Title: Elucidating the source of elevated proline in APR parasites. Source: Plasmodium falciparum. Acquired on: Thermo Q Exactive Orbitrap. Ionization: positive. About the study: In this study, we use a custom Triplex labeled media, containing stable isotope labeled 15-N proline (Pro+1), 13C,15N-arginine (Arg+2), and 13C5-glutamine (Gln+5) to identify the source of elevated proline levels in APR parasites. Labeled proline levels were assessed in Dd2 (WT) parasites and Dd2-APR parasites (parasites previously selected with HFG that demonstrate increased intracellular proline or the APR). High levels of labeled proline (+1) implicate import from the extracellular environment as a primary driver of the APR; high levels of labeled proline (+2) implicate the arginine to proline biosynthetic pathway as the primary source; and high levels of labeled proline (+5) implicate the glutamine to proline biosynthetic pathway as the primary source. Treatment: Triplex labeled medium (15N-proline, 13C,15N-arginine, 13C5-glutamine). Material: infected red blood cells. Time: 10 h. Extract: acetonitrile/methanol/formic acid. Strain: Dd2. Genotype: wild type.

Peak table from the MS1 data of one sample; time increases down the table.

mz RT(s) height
100.079 578 1.1e5
198.258 578 1.1e5
123.055 579 2.8e5
100.101 580 1.4e5
142.948 580 5.6e5
214.079 581 1.1e5
100.065 582 1.2e5
214.056 582 1.2e5
118.071 582 1.4e5
77.038 583 4.0e5
234.182 583 4.6e5
214.172 583 1.5e5
214.007 584 1.5e5
214.079 584 1.2e5
198.112 584 1.1e5
142.948 584 5.7e5
214.124 584 1.2e5
161.129 585 4.1e5
198.260 585 1.1e5
100.049 586 1.5e5
100.086 586 1.2e5
142.948 586 5.5e5
100.065 586 1.1e5
100.102 587 1.5e5
142.948 589 6.0e5
239.139 590 2.4e5
100.086 590 1.1e5
214.009 590 1.5e5
100.065 590 1.1e5
198.178 591 1.2e5
142.948 592 5.6e5
214.079 592 1.1e5
198.259 593 1.1e5
171.149 594 6.5e5
100.065 594 1.2e5
100.086 594 1.1e5
100.102 595 1.6e5
142.948 595 6.1e5
242.158 596 1.3e5
262.907 596 2.6e5
103.123 596 2.0e5
214.101 597 1.4e5
118.086 597 1.8e5
118.086 598 2.1e5
286.105 598 1.6e5
214.124 598 1.2e5
214.056 599 1.2e5
77.038 603 3.8e5
142.948 605 5.8e5
100.086 606 1.1e5
161.129 606 1.4e5
284.889 606 1.6e5
214.008 606 1.5e5
142.948 608 6.1e5
214.055 608 1.2e5
90.977 608 1.1e5
142.004 608 1.4e5
215.619 609 1.4e5
250.178 609 3.6e5
244.166 611 3.1e5
214.079 612 1.3e5
214.123 612 1.4e5
100.086 612 1.3e5
100.065 612 1.1e5
214.058 613 1.2e5
132.102 613 1.9e5
400.149 614 3.2e5
250.094 614 2.3e5
298.097 614 2.1e5
124.087 616 3.7e5
142.948 616 6.0e5
214.054 616 1.1e5
229.155 616 5.9e5
266.173 617 1.6e5
142.948 617 6.1e5
77.038 617 3.7e5
164.930 619 7.0e5
113.107 619 4.4e5
142.948 620 6.0e5
100.065 620 1.1e5
214.079 622 1.3e5
220.106 622 2.1e5
154.134 622 2.9e5
214.008 622 1.6e5
214.056 624 1.2e5
198.259 624 1.1e5
413.267 625 1.6e5
214.098 625 1.1e5
214.124 626 1.4e5
100.086 626 1.3e5
214.078 627 1.2e5
214.123 628 1.3e5
104.107 630 3.0e5
88.076 631 2.9e5
214.101 631 1.5e5
132.102 631 2.1e5
100.101 633 1.5e5
194.115 633 1.2e5
142.948 633 5.5e5
214.057 634 1.1e5
